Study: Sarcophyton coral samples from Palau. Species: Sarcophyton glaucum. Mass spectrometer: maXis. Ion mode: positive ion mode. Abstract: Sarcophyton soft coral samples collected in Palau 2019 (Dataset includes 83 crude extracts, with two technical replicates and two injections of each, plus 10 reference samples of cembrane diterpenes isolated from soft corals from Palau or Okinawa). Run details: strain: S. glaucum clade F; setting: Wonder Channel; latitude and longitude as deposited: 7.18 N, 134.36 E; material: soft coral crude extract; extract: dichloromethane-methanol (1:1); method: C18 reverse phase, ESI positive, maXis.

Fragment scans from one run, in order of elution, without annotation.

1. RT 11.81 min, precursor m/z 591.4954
305.1982|1.1%
320.2306|1.6%
321.2322|1.5%
335.2448|50.6%
336.2472|12.0%
337.2517|2.0%
338.2419|1.3%
363.2782|1.2%
572.5364|1.0%
588.4442|1.2%
588.5551|3.7%
589.4255|1.8%
589.5563|2.0%
591.4960|100.0%

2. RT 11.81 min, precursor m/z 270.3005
95.0254|2.3%
102.0944|3.0%
114.0971|2.6%
184.1818|3.1%
186.1976|33.6%
187.2054|4.0%
188.0651|2.4%
203.0457|2.9%
204.0423|2.5%
209.1333|2.7%
219.1215|2.7%
226.2347|30.5%
254.2696|2.3%
268.2462|2.8%
270.3004|100.0%

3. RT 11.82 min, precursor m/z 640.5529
83.0491|2.2%
84.9928|17.8%
95.0502|4.1%
97.0667|2.9%
112.0452|2.1%
144.0734|4.9%
151.1199|2.4%
153.1378|2.1%
165.1409|4.1%
175.1267|5.9%
177.1406|5.0%
193.1372|13.9%
194.1395|2.3%
195.1505|2.2%
196.1531|3.1%
285.2663|6.4%
295.1783|8.5%
297.1892|12.8%
298.1908|2.3%
339.1890|2.1%
354.2531|2.8%
356.2749|2.8%
357.2030|2.8%
637.5369|6.5%
637.7117|2.2%
638.5350|40.9%
638.6147|3.1%
640.5527|100.0%

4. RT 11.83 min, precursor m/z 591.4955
165.0737|1.0%
320.2271|1.9%
323.1453|1.1%
327.3201|1.4%
334.3007|1.9%
335.2441|46.7%
336.2490|12.5%
588.5515|12.5%
589.3406|1.3%
589.4274|3.3%
589.4728|1.2%
589.5473|4.6%
591.4953|100.0%

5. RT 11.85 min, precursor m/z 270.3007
102.0954|4.1%
114.0953|3.0%
128.1139|3.4%
134.0672|4.2%
158.0798|3.3%
184.1839|3.3%
186.2013|28.6%
187.2047|8.1%
204.0364|2.8%
226.2351|28.5%
227.2401|3.6%
254.2336|3.1%
268.2472|6.8%
270.3005|100.0%

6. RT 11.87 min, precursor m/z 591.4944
179.0410|2.9%
307.2060|4.5%
320.2237|3.5%
321.2303|4.7%
331.2552|6.0%
335.2460|63.4%
336.2524|8.4%
588.4375|3.3%
588.5508|19.0%
589.3992|5.9%
589.4344|8.8%
589.5504|8.4%
591.4965|100.0%

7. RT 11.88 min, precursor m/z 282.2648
116.1134|6.5%
151.1231|5.7%
161.0672|7.5%
215.8724|8.8%
240.2519|100.0%
241.2569|10.9%
261.8794|6.2%

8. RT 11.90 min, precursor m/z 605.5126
189.1468|1.7%
276.2551|8.3%
296.3155|1.6%
312.3090|2.5%
347.2373|1.3%
349.2621|29.3%
350.2628|6.0%
602.5275|2.3%
603.4100|7.8%
603.4832|1.8%
603.5286|2.1%
605.5115|100.0%

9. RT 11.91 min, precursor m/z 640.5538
69.0308|2.6%
81.0344|4.3%
84.9929|16.9%
97.0679|6.4%
109.0698|4.2%
123.0894|3.8%
137.1038|2.5%
144.0734|5.5%
151.1195|3.3%
157.0245|3.2%
175.1263|3.6%
177.1400|6.9%
193.1398|6.6%
195.1531|5.4%
261.0927|4.8%
264.2556|2.5%
285.2646|3.0%
295.1760|15.9%
297.1922|22.2%
298.1935|6.4%
302.0420|2.3%
310.2970|2.8%
325.2008|2.6%
356.2712|2.6%
637.5356|5.2%
637.6445|2.7%
638.5368|45.4%
640.5504|100.0%

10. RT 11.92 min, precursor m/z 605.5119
209.0567|0.9%
276.2544|6.5%
277.2564|2.0%
312.3154|1.5%
347.2462|1.0%
349.2615|32.4%
350.2630|8.0%
351.2684|1.3%
352.3875|1.5%
408.3847|0.9%
590.6599|1.2%
602.5459|1.6%
603.3967|3.7%
603.4929|1.9%
605.5120|100.0%

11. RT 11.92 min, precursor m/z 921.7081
226.9337|0.9%
309.2701|2.2%
310.2710|1.2%
537.2373|0.7%
579.2511|0.8%
580.2654|1.1%
590.2583|0.7%
593.1754|0.8%
622.2743|0.9%
625.2231|1.6%
626.2231|1.0%
627.2292|1.2%
639.2802|2.0%
640.2854|1.9%
643.2312|1.5%
644.2272|0.8%
645.2251|0.9%
645.2659|1.6%
646.2800|0.8%
647.2774|0.8%
787.6332|0.6%
886.5574|0.7%
917.5761|0.6%
917.7361|0.7%
918.5905|3.4%
919.5755|1.6%
919.7603|0.7%
921.7073|100.0%

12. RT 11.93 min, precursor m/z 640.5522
84.9928|17.9%
95.0513|2.2%
99.0113|2.8%
109.0671|2.2%
135.0890|2.6%
137.1043|3.1%
145.0742|1.8%
165.1435|2.2%
175.1207|3.1%
177.1397|3.9%
193.1369|6.9%
195.1536|3.5%
255.1424|1.7%
261.0956|6.2%
267.2554|6.3%
285.2687|3.7%
295.1772|15.3%
296.1710|2.1%
297.1937|18.8%
298.1951|3.2%
303.2743|2.8%
311.3025|1.9%
356.3366|1.7%
575.5026|1.8%
637.5376|4.8%
638.5358|37.4%
638.6007|2.5%
640.5533|100.0%

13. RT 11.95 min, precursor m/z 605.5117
121.0733|1.1%
276.2521|3.7%
277.2522|1.5%
296.3148|2.7%
349.2626|31.5%
350.2669|10.0%
352.3798|2.1%
400.3434|1.2%
469.1953|1.2%
545.4949|1.8%
602.5598|2.1%
603.4153|3.0%
605.5112|100.0%

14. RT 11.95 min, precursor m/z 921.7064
226.9293|1.9%
310.2695|2.7%
537.2192|4.2%
566.2516|1.3%
579.2525|1.7%
581.2626|2.2%
607.2557|2.4%
608.2524|2.8%
613.2577|2.1%
614.2834|1.7%
625.2230|6.5%
626.2255|3.5%
627.2276|2.2%
639.2740|1.7%
640.2839|4.3%
642.2313|1.7%
643.2402|2.7%
644.2511|1.8%
645.2305|3.2%
647.2443|1.7%
666.4188|1.7%
715.5870|1.3%
859.5679|1.8%
886.5433|2.1%
918.5928|6.9%
919.5967|3.2%
919.7347|1.9%
921.7066|100.0%

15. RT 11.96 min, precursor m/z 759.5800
97.0681|1.6%
133.0708|1.0%
147.0893|1.0%
163.1246|1.1%
173.1092|0.9%
179.1183|1.1%
184.0521|0.8%
189.1457|0.9%
203.1549|0.8%
213.1436|0.7%
311.2598|1.1%
349.1810|1.0%
349.2671|0.8%
375.2424|1.2%
376.2426|1.0%
383.3520|1.0%
384.3593|0.7%
409.3857|1.1%
428.3625|0.9%
517.3104|0.8%
535.3240|3.8%
536.3203|1.4%
628.5524|0.8%
647.4518|14.2%
648.4583|4.0%
756.6193|2.4%
757.6051|3.3%
759.5795|100.0%

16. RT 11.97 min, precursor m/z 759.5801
95.0508|0.7%
97.0669|0.8%
101.0374|0.6%
109.0688|0.6%
147.0950|1.0%
161.1084|0.9%
175.1258|0.5%
203.1624|0.5%
215.1591|0.8%
255.1911|1.1%
349.1882|1.5%
349.2612|0.5%
381.3457|0.5%
389.2531|0.5%
409.3816|0.9%
423.1886|0.8%
428.3661|0.7%
517.3088|0.8%
535.3235|3.4%
536.3253|1.0%
647.4515|13.0%
648.4550|4.1%
649.4565|1.8%
671.5342|0.8%
756.6121|1.5%
757.5947|3.7%
759.5789|100.0%

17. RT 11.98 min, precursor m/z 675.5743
109.0701|9.1%
121.0717|8.8%
135.0906|6.1%
137.1060|6.1%
147.0916|22.6%
149.1049|14.1%
161.1080|25.1%
163.1222|8.8%
175.1235|18.0%
189.1424|6.3%
201.1435|7.5%
203.1569|5.9%
216.1676|8.7%
217.1735|6.4%
229.1760|7.1%
243.1947|10.4%
261.2414|7.9%
358.2964|28.2%
360.3075|6.0%
383.3578|100.0%
384.3635|24.0%
422.2993|61.5%
423.3011|14.2%
614.5485|75.8%
615.4560|7.1%
615.5483|21.8%
672.4954|10.1%
673.5207|14.7%

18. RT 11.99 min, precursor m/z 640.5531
84.9932|15.2%
85.0655|2.3%
95.0507|3.1%
99.0123|2.3%
109.0702|2.3%
144.0762|5.1%
151.1221|3.1%
165.1430|2.7%
175.1227|2.3%
177.1407|6.3%
178.1429|2.8%
193.1359|8.5%
195.1532|6.0%
261.0952|4.8%
267.2538|3.1%
285.2744|2.8%
293.1155|2.2%
295.1773|13.7%
297.1897|20.2%
298.1974|3.3%
323.2063|2.5%
332.1843|2.4%
383.2432|3.2%
575.5046|3.5%
576.5085|2.3%
638.4434|2.3%
638.5379|39.4%
640.5515|100.0%

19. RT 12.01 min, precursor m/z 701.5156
179.1196|2.1%
293.1225|95.2%
294.1252|17.8%
317.1607|3.6%
321.1548|2.8%
336.3154|5.0%
337.3240|2.0%
359.2855|12.0%
360.2881|2.9%
400.3182|4.1%
699.5388|5.2%
701.5157|100.0%

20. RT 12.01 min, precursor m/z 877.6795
90.9446|0.5%
240.2199|0.5%
309.2634|0.6%
310.2665|1.0%
339.1883|0.6%
534.2572|1.2%
563.4449|0.8%
593.2681|0.8%
594.2717|2.6%
595.2818|5.2%
596.2795|1.6%
603.4603|0.5%
623.3974|0.7%
624.4076|0.9%
667.5934|0.6%
743.6157|0.6%
811.4594|0.7%
873.5775|1.6%
874.5908|3.5%
874.7188|0.7%
875.5894|1.0%
875.6649|1.0%
875.7129|1.0%
877.6804|100.0%

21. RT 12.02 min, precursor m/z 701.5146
147.0908|2.3%
293.1225|100.0%
294.1265|15.0%
317.1587|4.3%
359.2844|9.3%
360.2918|2.6%
699.5311|4.4%
701.5157|85.9%

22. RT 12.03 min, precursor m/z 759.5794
83.0500|0.8%
97.0689|1.7%
101.9400|0.8%
121.0692|0.7%
147.0890|0.9%
149.1053|1.3%
163.1259|0.9%
184.0500|0.9%
203.1564|1.2%
241.1799|0.8%
255.1901|1.3%
311.2541|0.7%
312.2612|1.3%
349.1870|6.2%
349.2639|0.7%
379.3324|0.7%
381.3351|1.2%
409.3735|0.9%
535.3234|3.5%
536.3365|0.9%
647.4515|15.6%
648.4525|5.2%
649.4519|1.0%
694.5878|0.7%
756.4933|0.7%
756.6111|1.3%
757.5792|7.1%
759.5786|100.0%

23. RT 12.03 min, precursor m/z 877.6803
226.9306|0.6%
309.2712|0.8%
324.1917|0.6%
341.1960|1.0%
593.2745|1.2%
594.2739|3.1%
595.2804|2.8%
596.2808|0.6%
623.4055|0.6%
659.5547|0.6%
743.6199|1.5%
788.5884|0.7%
811.4718|0.9%
873.5825|1.0%
874.5899|1.1%
874.6553|0.6%
875.6429|1.3%
875.6920|1.3%
877.6801|100.0%

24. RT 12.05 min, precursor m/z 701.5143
293.1226|100.0%
294.1277|14.9%
317.1609|3.2%
359.2842|10.0%
699.5370|3.5%
701.5142|81.9%

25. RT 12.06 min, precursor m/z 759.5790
95.0536|0.7%
97.0664|1.6%
101.0387|1.3%
129.9738|0.7%
135.0901|0.8%
147.0888|1.1%
147.9886|0.8%
161.1082|0.9%
175.1202|0.7%
255.1938|1.5%
297.2391|0.9%
311.2582|1.4%
349.1886|7.6%
350.1937|0.9%
350.2632|0.7%
389.2533|0.7%
409.3766|1.5%
517.3051|1.2%
535.3201|3.6%
536.3328|1.4%
647.4507|18.2%
648.4538|6.3%
649.4493|1.5%
756.4755|0.7%
756.6162|3.3%
757.4623|0.7%
757.5815|9.7%
759.5786|100.0%

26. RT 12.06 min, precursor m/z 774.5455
95.0514|4.0%
120.9360|25.2%
121.0715|5.1%
145.9699|6.5%
163.9842|60.9%
175.1269|4.7%
176.9676|5.6%
184.0496|5.5%
226.9320|3.1%
307.2887|18.6%
308.2924|3.1%
405.2519|3.2%
427.2499|4.5%
445.2627|3.9%
463.2195|13.7%
611.5378|5.9%
612.5468|8.2%
633.5221|39.0%
634.5270|15.7%
635.5328|5.0%
651.5345|8.1%
717.5309|3.6%
731.5030|81.6%
732.5040|44.7%
733.5106|10.3%
771.6146|15.6%
772.5768|54.2%
774.5436|100.0%

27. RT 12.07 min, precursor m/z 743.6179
86.0607|2.0%
159.0902|2.4%
184.0508|22.5%
293.1242|6.7%
315.1804|4.9%
333.1876|4.4%
365.1882|2.5%
365.2620|2.9%
369.3405|2.5%
375.2446|3.5%
377.2158|2.6%
379.3234|2.5%
383.3464|3.7%
466.2382|2.0%
615.4619|3.4%
616.4579|2.8%
685.4688|2.5%
686.4755|2.8%
687.4863|2.1%
701.5156|11.3%
702.5225|2.0%
725.6056|48.2%
726.6147|19.5%
727.6072|5.6%
740.6064|4.8%
741.4512|2.7%
741.5833|21.6%
743.6176|100.0%

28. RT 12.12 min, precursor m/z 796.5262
86.0603|0.9%
104.0733|1.2%
124.9062|0.8%
124.9687|1.0%
167.9553|9.4%
184.0507|23.7%
185.0525|0.9%
185.9686|4.8%
194.9787|0.7%
225.9991|1.1%
255.1959|0.7%
349.2000|0.6%
350.2073|0.8%
371.2456|1.0%
383.3609|0.8%
387.2429|0.8%
389.2534|0.7%
601.4417|0.6%
734.5206|0.7%
737.5007|0.8%
753.4850|1.7%
754.4859|1.7%
792.6451|0.6%
793.6528|1.6%
794.5207|0.7%
794.5974|0.8%
794.6662|1.6%
796.5272|100.0%

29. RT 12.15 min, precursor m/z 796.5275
86.0622|1.0%
124.9072|1.3%
128.1156|0.9%
167.9552|10.9%
184.0510|31.6%
185.0542|1.5%
185.9679|5.1%
194.9833|0.9%
226.0042|1.2%
234.0961|1.1%
349.2029|1.6%
371.2451|1.0%
387.2476|1.3%
537.3851|0.6%
753.4822|4.5%
754.4898|1.8%
779.6443|0.7%
792.6697|0.9%
793.5059|0.7%
793.6611|2.4%
794.4988|0.7%
794.6113|1.8%
794.6633|1.8%
796.5267|100.0%

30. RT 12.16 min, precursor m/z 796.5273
104.0748|1.9%
167.9554|13.0%
184.0510|57.2%
185.0553|3.8%
185.9683|4.7%
361.2667|1.3%
753.4861|2.2%
754.4892|1.9%
793.6536|2.7%
794.5128|1.2%
794.6106|1.7%
794.6661|2.8%
796.5275|100.0%

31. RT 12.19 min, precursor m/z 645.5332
81.0330|3.5%
93.0356|2.4%
95.0519|4.8%
97.0676|3.0%
111.0852|2.5%
121.0707|4.3%
126.0021|3.8%
135.0898|4.0%
247.2254|2.7%
256.2485|4.8%
262.2371|35.4%
263.2394|7.2%
264.2531|80.7%
265.2561|18.8%
280.2490|42.3%
281.2530|8.5%
500.4799|40.0%
501.4822|17.5%
502.4946|96.4%
503.4993|40.1%
504.5027|6.2%
518.4902|47.7%
519.4933|16.7%
520.5062|100.0%
521.5095|40.0%
522.5138|9.2%
627.5222|4.9%
642.5552|2.3%

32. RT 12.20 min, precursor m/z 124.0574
64.8878|2.4%
65.0019|2.1%
79.0191|3.8%
82.0309|2.1%
83.0249|25.2%
84.0268|2.3%
96.0330|2.1%
106.0310|4.5%
107.0296|13.9%
108.0318|3.8%
122.0669|7.5%
124.0575|100.0%

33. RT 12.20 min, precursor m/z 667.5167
129.9741|14.7%
147.9870|100.0%
148.9914|4.6%
158.9381|6.6%
200.9299|2.0%
226.9323|14.2%
280.2504|2.3%
540.4750|30.2%
541.4738|10.7%
542.4883|52.0%
543.4888|21.8%
544.4943|3.9%
558.4838|34.9%
559.4841|13.2%
560.5004|65.3%
561.5048|26.4%
562.5079|4.3%
622.0272|2.1%
665.5024|27.9%
667.5164|68.5%

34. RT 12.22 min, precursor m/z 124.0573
65.9952|3.6%
83.0243|42.0%
95.0271|3.8%
106.0355|2.8%
107.0275|15.3%
108.0360|4.4%
110.0539|2.6%
121.0598|3.6%
122.0638|3.8%
124.0573|100.0%

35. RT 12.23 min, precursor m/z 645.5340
83.0495|2.8%
93.0357|3.4%
95.0518|3.9%
97.0680|2.9%
121.0714|4.9%
126.0021|3.8%
135.0894|3.2%
245.2093|2.9%
256.2478|6.5%
262.2369|40.6%
263.2408|11.0%
264.2527|74.4%
265.2568|17.0%
280.2495|39.6%
281.2524|9.1%
334.2993|3.1%
500.4798|59.6%
501.4823|22.5%
502.4948|100.0%
503.4992|38.8%
504.5010|6.9%
518.4909|59.3%
519.4938|23.7%
520.5053|96.9%
521.5099|37.6%
522.5118|7.6%
625.5124|3.4%
627.5225|3.8%

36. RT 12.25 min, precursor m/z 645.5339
81.0338|3.0%
83.0503|2.9%
93.0352|3.9%
95.0508|3.9%
97.0694|4.3%
109.0693|3.8%
121.0717|5.5%
135.0863|3.2%
245.2073|3.1%
256.2458|4.8%
262.2372|45.9%
263.2396|9.0%
264.2534|77.4%
265.2554|18.4%
280.2487|46.0%
281.2522|11.2%
334.2989|2.8%
500.4795|66.5%
501.4803|24.6%
502.4946|99.8%
503.4980|41.8%
504.5007|5.3%
518.4901|69.6%
519.4945|21.0%
520.5055|100.0%
521.5096|40.3%
522.5130|7.3%
625.5052|3.1%

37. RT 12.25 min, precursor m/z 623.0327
289.9305|4.3%
331.9428|6.8%
351.9503|5.9%
353.9456|3.6%
393.9614|18.0%
413.9695|11.3%
415.9659|11.5%
455.9820|15.4%
457.9768|5.5%
475.9886|17.4%
477.9848|30.2%
540.0034|81.8%
541.0060|9.2%
558.0148|22.3%
623.0316|100.0%

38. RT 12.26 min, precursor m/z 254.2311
69.0319|4.6%
83.0510|10.0%
95.0508|6.7%
115.9288|4.9%
128.1150|4.2%
143.0596|7.3%
156.1480|3.7%
172.0607|7.0%
173.0663|3.9%
183.0972|5.1%
202.8508|4.5%
210.8636|7.5%
212.2170|100.0%
213.2227|4.1%
252.2380|4.3%

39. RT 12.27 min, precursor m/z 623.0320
125.9620|3.7%
289.9292|5.2%
331.9425|7.9%
351.9496|5.1%
353.9473|4.8%
393.9623|15.7%
413.9703|12.4%
415.9655|12.9%
455.9820|13.3%
457.9819|5.4%
475.9898|18.5%
477.9850|31.2%
540.0026|79.5%
541.0074|10.2%
558.0150|23.9%
623.0317|100.0%

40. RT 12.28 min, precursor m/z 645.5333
81.0342|3.7%
97.0685|6.6%
109.0701|3.3%
119.0561|3.4%
121.0702|5.6%
126.0023|5.1%
135.0879|3.9%
247.2230|3.0%
256.2470|5.5%
262.2371|50.3%
263.2416|12.9%
264.2531|70.2%
265.2551|14.0%
280.2492|48.4%
281.2534|7.2%
334.2985|3.6%
500.4784|78.0%
501.4807|30.6%
502.4951|99.3%
503.4984|36.0%
504.5024|7.3%
518.4906|83.6%
519.4928|26.5%
520.5045|100.0%
521.5068|34.6%
522.5135|8.9%
625.5082|4.2%
627.5198|5.6%

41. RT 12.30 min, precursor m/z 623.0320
289.9284|6.5%
331.9434|9.8%
351.9482|7.4%
353.9468|4.0%
393.9633|19.0%
413.9708|12.3%
415.9653|10.2%
455.9825|15.6%
457.9773|5.5%
475.9884|17.6%
477.9847|31.5%
540.0034|80.5%
541.0071|8.6%
558.0153|24.8%
623.0319|100.0%

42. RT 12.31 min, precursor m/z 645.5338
83.0488|3.7%
121.0699|4.4%
126.0026|9.3%
135.0882|4.8%
214.8957|3.9%
232.9142|7.5%
245.2097|6.1%
256.2484|3.8%
262.2356|59.7%
263.2404|11.9%
264.2534|65.4%
265.2574|15.9%
280.2478|47.7%
281.2562|12.5%
334.3027|5.3%
341.1964|4.0%
500.4798|69.7%
501.4828|33.2%
502.4942|100.0%
503.4989|36.5%
504.5036|5.4%
518.4890|72.8%
519.4929|35.5%
520.5044|96.7%
521.5070|32.5%
522.5178|9.6%
627.5250|3.7%
644.0111|10.6%

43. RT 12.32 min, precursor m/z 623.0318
125.9620|4.0%
269.9214|4.0%
289.9287|5.8%
290.9142|4.1%
291.9259|4.0%
331.9430|9.2%
351.9505|7.1%
353.9452|5.7%
373.9551|4.0%
393.9628|21.1%
395.9586|4.5%
413.9705|12.4%
415.9664|12.0%
455.9827|16.3%
457.9792|4.5%
475.9890|20.3%
477.9846|31.7%
540.0036|92.9%
541.0075|10.5%
558.0146|28.2%
623.0316|100.0%

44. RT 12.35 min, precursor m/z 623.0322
269.9218|4.0%
287.9329|3.9%
289.9296|5.1%
290.9142|4.2%
311.9355|3.6%
331.9415|9.1%
351.9500|8.1%
353.9446|3.5%
373.9546|3.6%
393.9623|18.0%
395.9587|3.8%
413.9699|12.5%
415.9658|11.9%
455.9819|16.0%
457.9772|4.2%
475.9887|19.0%
477.9845|30.4%
540.0035|79.6%
541.0063|9.0%
558.0154|25.5%
623.0312|100.0%

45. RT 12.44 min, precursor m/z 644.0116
156.8653|5.0%
220.8828|4.9%
230.8758|8.0%
232.9086|9.2%
248.8845|15.3%
262.2389|14.5%
264.2525|13.7%
280.2485|10.0%
318.8557|5.2%
325.2066|14.7%
326.2027|12.5%
327.2173|17.6%
328.2202|8.7%
339.1833|13.3%
341.2021|13.1%
342.1935|5.5%
500.4793|21.6%
501.5068|5.3%
502.4919|16.5%
503.5020|9.2%
518.4862|29.6%
519.4984|7.6%
520.5054|22.4%
521.3185|4.8%
521.5158|6.6%
531.7820|5.7%
602.0263|8.3%
644.0107|100.0%

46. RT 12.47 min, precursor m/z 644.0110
160.9420|7.5%
188.8992|5.7%
214.9030|6.8%
224.9185|6.2%
230.8717|9.5%
232.9123|5.9%
250.9243|15.7%
262.2420|9.3%
264.2575|12.6%
280.2538|12.4%
293.0983|5.9%
325.2017|26.8%
327.2200|20.4%
328.2218|19.4%
336.7921|8.2%
339.1900|17.0%
341.1996|16.7%
387.1790|10.3%
500.4773|16.8%
501.4889|6.3%
502.4860|9.8%
511.1986|5.4%
518.4818|12.0%
520.5080|9.1%
602.0233|14.6%
622.0258|14.0%
634.1522|6.3%
644.0085|100.0%
